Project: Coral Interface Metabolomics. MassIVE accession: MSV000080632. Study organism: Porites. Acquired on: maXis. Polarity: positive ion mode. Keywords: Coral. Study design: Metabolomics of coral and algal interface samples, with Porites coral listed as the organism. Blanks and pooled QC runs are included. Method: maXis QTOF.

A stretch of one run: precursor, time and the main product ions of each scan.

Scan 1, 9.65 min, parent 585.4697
46.9594/76;110.0613/78;119.0779/90;
127.0785/77;169.1313/103;181.0938/76;
221.1058/76;223.0700/74;260.1401/75;
279.2081/74;290.1552/71;302.3073/79;
319.9708/71;360.2500/71;371.1483/81;
455.3173/105;471.2593/72;585.4688/999

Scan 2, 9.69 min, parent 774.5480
92.0463/91;207.1222/107;220.1259/94;
256.8178/94;309.0919/87;363.1803/84;
370.7543/86;377.2975/111;393.2196/91;
432.6904/105;457.3968/93;499.1307/88;
506.6625/86;552.6002/111;659.0966/87;
672.4576/91;770.5556/94;774.5498/999

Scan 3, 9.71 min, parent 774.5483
80.9393/40;118.0776/41;233.0117/37;
254.8186/63;314.7791/43;337.1531/40;
349.2678/55;359.3036/40;372.7352/47;
391.2188/58;432.6893/63;510.3331/37;
594.4031/37;606.5759/44;640.7061/40;
646.9604/36;715.5069/39;774.5464/999

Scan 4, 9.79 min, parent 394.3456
62.0508/109;82.9297/95;104.0107/112;
106.0522/109;109.0915/95;133.0799/81;
134.0875/225;138.0937/85;168.0369/83;
177.0635/92;184.8843/184;217.1128/92;
229.1740/87;243.1269/91;251.1474/89;
289.1098/86;322.2504/116;394.3440/999

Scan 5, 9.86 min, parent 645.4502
85.0873/68;129.0764/64;140.8948/73;
152.0003/76;206.8817/73;229.9691/67;
277.1292/64;297.1788/790;298.1788/129;
349.2688/211;350.2800/170;368.2625/78;
371.2529/999;372.2560/245;503.0531/72;
551.4040/70;643.5063/490;645.4514/113

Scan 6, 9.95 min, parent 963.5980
111.0354/95;117.0624/119;117.0818/217;
127.1390/97;140.8972/93;203.1729/164;
233.0179/109;259.2304/98;272.2336/103;
284.2631/106;287.2336/146;288.2373/124;
313.2679/272;315.2909/97;579.6134/100;
682.8789/111;714.5134/100;963.6060/999

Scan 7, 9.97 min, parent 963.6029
91.9033/93;161.1234/100;163.0558/123;
203.1758/145;269.2270/100;272.7981/91;
287.2327/164;288.2357/91;313.2716/476;
314.2752/284;361.2730/123;544.7404/91;
617.5133/177;618.5120/130;619.5135/119;
619.5800/94;732.5054/142;963.5984/999

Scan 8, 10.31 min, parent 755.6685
196.8588/173;233.0187/249;254.8129/180;
256.8127/267;269.0745/164;310.2741/150;
349.2012/166;372.7298/162;374.7400/171;
378.7273/176;428.7048/221;430.6940/338;
432.6904/415;434.6886/477;436.6961/185;
486.6533/283;488.6555/999;546.6105/155

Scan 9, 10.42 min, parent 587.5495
80.9351/88;179.0908/110;201.1638/75;
208.8858/81;239.1425/78;254.8195/90;
257.1039/81;293.9813/75;413.2736/77;
429.2871/100;436.9404/96;470.3873/77;
471.3535/97;498.9212/75;548.6271/81;
549.3957/90;585.4971/83;587.5488/999

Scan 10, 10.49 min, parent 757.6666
133.0777/173;198.8583/162;254.8175/244;
372.7313/244;380.7224/171;383.7499/175;
430.6944/335;432.6904/238;434.6924/162;
436.6881/169;469.1111/162;486.6598/164;
488.6558/999;490.6541/553;543.6716/164;
544.6191/175;546.6154/357;550.6060/153

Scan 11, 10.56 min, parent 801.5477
95.0866/110;113.0830/100;124.0754/105;
133.0752/110;165.1042/116;189.1234/128;
189.1590/131;215.1371/114;221.1028/100;
223.1471/114;377.3011/136;392.8526/110;
497.3116/143;498.3188/148;534.5807/100;
547.3317/116;558.4792/236;801.5455/999

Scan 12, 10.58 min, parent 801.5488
80.9340/97;123.0523/95;162.0305/82;
171.8307/82;204.1772/96;255.1498/81;
262.9854/87;313.2733/120;349.1871/82;
362.2713/141;403.2195/83;495.0070/81;
497.3049/292;498.3097/98;546.4023/81;
558.4869/188;559.4806/147;801.5479/999

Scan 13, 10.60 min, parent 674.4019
89.0440/190;195.1440/93;226.0936/86;
233.0269/93;254.1472/111;275.1438/112;
288.0324/98;312.2835/94;335.8695/102;
393.2338/142;394.2526/94;426.2187/93;
467.4156/117;477.3829/98;499.4525/96;
531.2812/94;558.4838/999;559.4903/340

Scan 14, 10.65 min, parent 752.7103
254.8163/189;256.8200/205;305.2110/179;
372.7332/251;374.7356/505;376.7260/362;
428.7014/699;430.6945/914;432.6915/999;
434.6924/393;436.6864/199;483.7019/220;
485.6989/217;486.6584/722;488.6571/543;
489.6926/223;490.6546/277;716.4901/189

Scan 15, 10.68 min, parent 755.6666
196.8554/191;198.8587/170;221.1055/197;
256.8124/420;258.8109/189;349.1970/204;
372.7316/214;393.2400/170;428.6992/164;
430.6957/534;431.7426/172;432.6912/446;
434.6846/524;485.7020/191;486.6599/444;
487.6962/206;488.6528/999;544.6150/243

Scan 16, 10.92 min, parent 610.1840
149.0349/192;221.0804/297;239.0903/184;
240.0890/234;266.9950/315;281.0487/289;
285.0089/791;287.0063/300;287.9988/187;
299.0583/812;355.0702/999;356.0694/673;
357.0618/229;373.0848/347;418.9944/221;
474.7157/187;517.2496/181;607.3303/184

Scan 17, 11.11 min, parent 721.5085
117.0840/178;138.9014/157;281.8421/220;
299.2670/171;381.1418/138;413.4550/138;
495.2597/291;496.2646/281;507.2896/176;
548.4310/188;551.3219/528;607.3854/204;
608.3883/148;650.6276/148;663.4672/539;
685.4358/999;685.5266/152;703.3469/150

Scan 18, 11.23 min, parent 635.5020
164.1073/131;167.0876/112;196.8661/125;
197.1044/116;219.9254/114;233.0259/135;
258.8085/110;311.1786/121;335.1165/116;
371.2547/999;372.2547/507;379.0103/112;
451.5450/125;464.1776/141;482.7891/118;
483.2959/125;492.6577/141;633.5374/121

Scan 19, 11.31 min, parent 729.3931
119.0691/167;200.8530/139;214.0887/135;
221.1412/131;256.1285/129;256.8151/260;
312.7684/126;325.8862/122;336.2812/165;
377.0807/131;404.9334/133;475.4390/144;
547.0201/129;613.4779/999;614.4832/360;
685.4371/244;686.4391/234;694.3437/129

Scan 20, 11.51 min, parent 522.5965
87.9667/111;103.9965/133;125.0695/123;
181.0804/111;189.0032/131;198.8550/197;
209.0806/108;221.1502/111;233.0246/104;
245.9589/119;258.8155/151;268.2528/203;
270.3181/115;289.0962/121;289.1976/158;
336.1721/139;520.2558/139;522.5947/999

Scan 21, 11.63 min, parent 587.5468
140.8945/158;140.9157/143;177.9981/141;
204.0262/141;208.8819/190;223.8808/141;
233.0203/165;251.0852/168;256.8136/245;
258.8043/146;264.8417/151;292.9888/141;
295.0892/146;337.8318/158;427.9845/153;
460.3357/156;531.2803/146;587.5451/999

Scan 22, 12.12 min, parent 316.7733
80.9332/914;82.9325/999;140.8924/440;
149.0526/432;188.2005/593;190.0130/449;
193.1580/457;195.0941/491;198.9839/440;
209.0317/466;231.1130/635;233.1149/635;
238.1068/542;257.1477/474;258.1241/525;
278.1361/491;304.1383/483;315.1777/804

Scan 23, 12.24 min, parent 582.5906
134.9947/113;140.8943/117;172.9891/117;
177.1079/121;189.0108/136;200.8497/113;
227.7580/129;233.0228/175;254.8220/136;
255.0473/123;256.8083/119;281.2958/148;
282.2726/999;288.2206/125;291.9924/150;
299.3043/210;337.0901/138;537.5490/144

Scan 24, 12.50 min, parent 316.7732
80.9346/746;82.9325/620;110.0321/666;
128.1340/700;134.0701/689;150.1116/620;
171.0706/666;172.0444/678;172.0914/643;
190.0569/700;199.0905/769;213.1111/999;
231.1161/620;258.9359/746;272.1417/919;
273.1532/678;278.1303/712;315.1749/632

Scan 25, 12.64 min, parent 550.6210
80.9321/130;82.9314/125;96.0797/136;
103.9943/147;166.8764/123;184.9744/145;
217.0686/160;223.8721/138;233.0176/132;
242.9345/130;256.8158/190;258.8045/121;
289.9550/128;299.3040/151;336.9302/132;
349.3464/143;485.3286/123;550.6272/999

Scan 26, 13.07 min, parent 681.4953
134.9904/135;145.9894/415;164.0015/156;
206.8903/175;216.9167/183;226.9454/293;
230.9713/135;262.2512/160;359.1797/127;
518.4907/152;540.4730/999;541.3360/129;
541.4741/502;558.4904/225;559.4962/213;
638.4500/521;639.4517/293;681.4943/268

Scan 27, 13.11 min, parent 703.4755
124.9270/118;124.9537/36;158.9535/40;
164.0023/32;167.9693/129;185.9829/217;
206.8896/57;226.9450/135;276.8639/53;
351.9630/34;362.9228/50;394.7929/41;
516.9819/34;560.4923/47;661.4467/46;
667.8348/32;701.5128/32;703.4747/999

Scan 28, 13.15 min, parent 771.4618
134.9924/49;185.9798/78;226.9440/140;
258.1239/46;292.1153/45;296.9461/49;
298.9671/46;300.9261/45;337.1602/49;
362.9290/51;498.7728/46;560.5104/45;
574.4415/45;675.3772/48;703.4746/999;
704.4787/380;704.5713/46;705.4811/53

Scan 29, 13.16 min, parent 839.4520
134.9901/109;135.0085/113;200.9544/108;
226.9446/179;227.9415/88;270.1839/88;
362.9247/190;500.4657/90;519.4894/92;
613.9709/97;691.8002/97;703.1078/95;
703.4724/999;704.4828/365;705.4754/111;
743.5747/95;771.4836/92;772.4789/100
